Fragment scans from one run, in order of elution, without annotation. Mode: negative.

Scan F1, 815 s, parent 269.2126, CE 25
179.9235 ... 7;
269.2126 ... 100

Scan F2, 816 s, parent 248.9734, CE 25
112.9844 ... 2;
248.9731 ... 100

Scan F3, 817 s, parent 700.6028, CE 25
85.0127 ... 75;
408.9763 ... 86;
603.1234 ... 100;
606.4883 ... 97

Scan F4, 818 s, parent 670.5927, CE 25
126.0742 ... 77;
126.1118 ... 92;
170.1813 ... 100;
311.1765 ... 97;
414.2102 ... 86;
457.6745 ... 96

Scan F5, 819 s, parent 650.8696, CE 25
87.0742 ... 17;
174.9558 ... 62;
242.9431 ... 100;
310.9311 ... 28;
499.6940 ... 16

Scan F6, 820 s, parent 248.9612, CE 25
112.9844 ... 100

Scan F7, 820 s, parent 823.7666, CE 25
97.4747 ... 100;
97.4812 ... 84;
108.3682 ... 42;
131.8589 ... 45;
152.7939 ... 38;
167.4440 ... 39;
254.3936 ... 37;
307.9674 ... 43;
598.3952 ... 46

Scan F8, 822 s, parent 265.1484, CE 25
96.9583 ... 7;
132.9659 ... 4;
219.8454 ... 11;
265.1480 ... 100

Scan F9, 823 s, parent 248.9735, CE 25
112.9843 ... 2;
248.9732 ... 100

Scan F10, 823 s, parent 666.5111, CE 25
78.9570 ... 26;
119.8673 ... 11;
152.9953 ... 29;
211.0849 ... 12;
241.2171 ... 100;
288.2926 ... 34;
299.8875 ... 12;
377.2080 ... 60;
395.2229 ... 21;
624.0483 ... 15;
666.5078 ... 18

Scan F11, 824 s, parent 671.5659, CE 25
84.7092 ... 66;
97.4765 ... 100;
101.7622 ... 59;
113.7368 ... 65;
122.3838 ... 62;
142.8035 ... 84;
167.3500 ... 64;
331.1113 ... 75;
366.9543 ... 76;
468.7539 ... 75

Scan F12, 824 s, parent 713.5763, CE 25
92.9387 ... 42;
283.2635 ... 100;
285.9739 ... 41;
335.9758 ... 50;
380.0421 ... 43;
522.2095 ... 45;
616.7418 ... 48

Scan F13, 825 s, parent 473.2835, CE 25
75.7876 ... 7;
97.4739 ... 13;
97.4808 ... 24;
173.1037 ... 8;
193.5964 ... 7;
269.4210 ... 8;
274.7051 ... 8;
344.4657 ... 8;
473.2824 ... 100

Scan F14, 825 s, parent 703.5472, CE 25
196.0615 ... 84;
290.7113 ... 79;
455.8498 ... 100;
518.1189 ... 96

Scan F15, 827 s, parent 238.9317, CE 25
102.9556 ... 100;
112.9843 ... 8;
195.1382 ... 13;
207.0252 ... 5

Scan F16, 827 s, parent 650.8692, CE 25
79.0220 ... 20;
89.9844 ... 20;
96.9620 ... 22;
174.9556 ... 91;
242.9427 ... 100;
310.9306 ... 36;
378.9189 ... 22;
562.3198 ... 25

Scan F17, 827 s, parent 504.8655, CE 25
164.9265 ... 100;
174.9556 ... 92;
232.9145 ... 70;
313.8578 ... 64;
332.9323 ... 61;
419.5151 ... 54;
462.0949 ... 52

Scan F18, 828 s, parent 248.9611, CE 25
112.9844 ... 100

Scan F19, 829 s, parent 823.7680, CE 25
146.9774 ... 63;
178.8186 ... 62;
279.1818 ... 64;
576.7925 ... 88;
576.8800 ... 100;
803.7108 ... 74

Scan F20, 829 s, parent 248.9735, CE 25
112.9843 ... 2;
248.9732 ... 100

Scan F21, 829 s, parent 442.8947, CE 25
77.9691 ... 8;
102.9555 ... 100;
112.9839 ... 27;
238.9317 ... 26;
344.9845 ... 9

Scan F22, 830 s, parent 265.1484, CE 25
92.8710 ... 7;
96.9583 ... 8;
123.0743 ... 6;
171.2054 ... 6;
219.8455 ... 15;
265.1483 ... 100

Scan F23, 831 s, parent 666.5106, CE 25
78.0863 ... 12;
78.9570 ... 14;
101.0679 ... 12;
152.9951 ... 51;
241.2169 ... 100;
270.3380 ... 14;
288.2932 ... 47;
306.1910 ... 11;
377.2094 ... 53;
388.9921 ... 13;
395.2191 ... 22;
424.2856 ... 14;
666.5114 ... 21

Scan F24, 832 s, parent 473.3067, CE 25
88.2561 ... 68;
97.4777 ... 100;
105.1552 ... 78;
155.2471 ... 84

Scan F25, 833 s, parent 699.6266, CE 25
100.0448 ... 95;
121.1165 ... 84;
152.9950 ... 99;
522.2197 ... 93;
589.2828 ... 98;
638.3212 ... 100

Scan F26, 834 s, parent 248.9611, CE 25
112.9844 ... 100

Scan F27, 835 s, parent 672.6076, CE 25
97.4753 ... 82;
97.5935 ... 63;
102.5663 ... 59;
109.6326 ... 58;
112.9841 ... 100;
204.0123 ... 64;
241.2437 ... 70;
247.5527 ... 67

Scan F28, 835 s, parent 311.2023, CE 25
146.9597 ... 5;
149.0966 ... 17;
168.9256 ... 4;
174.9553 ... 66;
180.7988 ... 4;
292.2649 ... 4;
304.8043 ... 4;
311.1996 ... 100

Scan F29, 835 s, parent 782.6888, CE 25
102.9547 ... 20;
102.9921 ... 13;
124.1028 ... 15;
140.8189 ... 17;
170.8239 ... 15;
238.9319 ... 30;
306.9191 ... 23;
736.6772 ... 100

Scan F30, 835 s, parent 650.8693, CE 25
131.9223 ... 12;
174.9553 ... 67;
242.9437 ... 100;
246.8285 ... 12;
255.1406 ... 15;
310.9301 ... 31;
330.0007 ... 13;
351.3881 ... 13;
444.8644 ... 15;
451.6859 ... 15

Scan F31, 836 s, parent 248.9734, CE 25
112.9843 ... 2;
248.9732 ... 100

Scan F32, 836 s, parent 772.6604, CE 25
100.9058 ... 74;
127.9730 ... 88;
238.9315 ... 100;
426.5109 ... 92;
686.4880 ... 85

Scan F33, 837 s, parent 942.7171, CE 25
87.9666 ... 12;
169.1854 ... 12;
235.8427 ... 12;
276.2404 ... 13;
281.2489 ... 100;
393.3750 ... 39;
591.8104 ... 13;
882.6895 ... 36;
884.9435 ... 14

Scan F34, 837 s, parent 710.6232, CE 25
80.9634 ... 90;
114.0604 ... 82;
191.1604 ... 100;
259.7404 ... 88;
276.1148 ... 100

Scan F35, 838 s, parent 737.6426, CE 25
80.4630 ... 38;
91.4450 ... 43;
96.1487 ... 48;
97.4804 ... 100;
98.4087 ... 40;
192.7481 ... 44;
210.0175 ... 40;
212.5048 ... 42;
222.6146 ... 43;
551.2587 ... 54;
700.9432 ... 60

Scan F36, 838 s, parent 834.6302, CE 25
100.9318 ... 35;
115.9195 ... 100;
158.9745 ... 81;
328.6511 ... 14;
334.3758 ... 13;
398.9375 ... 13;
547.5313 ... 13;
647.5222 ... 15;
690.5790 ... 13

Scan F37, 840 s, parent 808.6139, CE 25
99.9242 ... 3;
100.9323 ... 32;
115.9194 ... 100;
158.9746 ... 88;
279.8245 ... 3;
486.2937 ... 3;
534.7933 ... 3;
674.8983 ... 3

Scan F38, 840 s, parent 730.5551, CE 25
78.9175 ... 10;
80.9154 ... 100

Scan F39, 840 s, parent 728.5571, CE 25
78.9174 ... 100

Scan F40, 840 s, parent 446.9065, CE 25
112.9477 ... 8;
112.9566 ... 10;
140.0057 ... 10;
174.9554 ... 100;
232.2946 ... 8;
238.0640 ... 8;
242.9439 ... 24;
287.3033 ... 10

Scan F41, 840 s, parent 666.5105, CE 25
78.9570 ... 20;
152.9944 ... 52;
241.2173 ... 100;
288.2920 ... 37;
340.3885 ... 13;
377.2101 ... 54;
395.2182 ... 16;
442.2953 ... 14;
532.8412 ... 15;
543.4465 ... 15;
577.0424 ... 24;
577.1298 ... 20;
666.5108 ... 31

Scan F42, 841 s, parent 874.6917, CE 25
81.9193 ... 37;
517.1651 ... 39;
609.5070 ... 43;
874.6896 ... 100

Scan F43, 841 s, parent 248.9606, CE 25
112.9844 ... 100

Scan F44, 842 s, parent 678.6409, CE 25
97.5825 ... 79;
115.2219 ... 98;
165.0006 ... 81;
300.5524 ... 88;
312.0204 ... 82;
396.0645 ... 100

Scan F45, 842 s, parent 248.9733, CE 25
112.9844 ... 2;
248.9732 ... 100

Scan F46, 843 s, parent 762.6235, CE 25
78.5748 ... 2;
97.4755 ... 10;
97.4823 ... 5;
112.9843 ... 100;
136.8991 ... 2;
534.8722 ... 3

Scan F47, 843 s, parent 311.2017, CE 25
85.0000 ... 4;
112.9643 ... 5;
146.9603 ... 11;
149.0963 ... 19;
170.1794 ... 5;
174.9554 ... 93;
311.1995 ... 100

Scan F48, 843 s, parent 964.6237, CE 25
273.6998 ... 7;
281.2488 ... 100;
281.2767 ... 11;
323.1975 ... 7;
367.3581 ... 29;
828.6472 ... 54

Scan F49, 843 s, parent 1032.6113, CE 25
77.9737 ... 15;
88.0161 ... 15;
112.9840 ... 52;
281.2481 ... 100;
367.3598 ... 19;
785.9116 ... 21;
828.6466 ... 64

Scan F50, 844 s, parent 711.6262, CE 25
81.8877 ... 70;
263.8823 ... 81;
266.7794 ... 81;
280.9452 ... 84;
291.9225 ... 78;
314.9322 ... 95;
616.0888 ... 83;
630.7097 ... 100

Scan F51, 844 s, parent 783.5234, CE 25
79.0507 ... 20;
103.9189 ... 100;
149.9043 ... 24;
175.9197 ... 26;
273.1448 ... 22;
278.9061 ... 19;
303.3185 ... 23;
386.1583 ... 27;
499.2858 ... 52;
503.2849 ... 43;
691.5062 ... 28;
737.5231 ... 41;
738.5320 ... 29;
783.5248 ... 92

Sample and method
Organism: Homo sapiens
Acquired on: Thermo Q Exactive Orbitrap
Run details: blank or medium control
Study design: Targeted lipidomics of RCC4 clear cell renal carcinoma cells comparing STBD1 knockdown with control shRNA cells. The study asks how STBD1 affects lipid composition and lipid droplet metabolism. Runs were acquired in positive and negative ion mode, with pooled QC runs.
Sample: method: negative ion mode; material: renal cancer cells; genotype: control shRNA (shNC); medium: DMEM with 10% fetal bovine serum; strain: RCC4; extract: methanol-chloroform lipid extraction
Title: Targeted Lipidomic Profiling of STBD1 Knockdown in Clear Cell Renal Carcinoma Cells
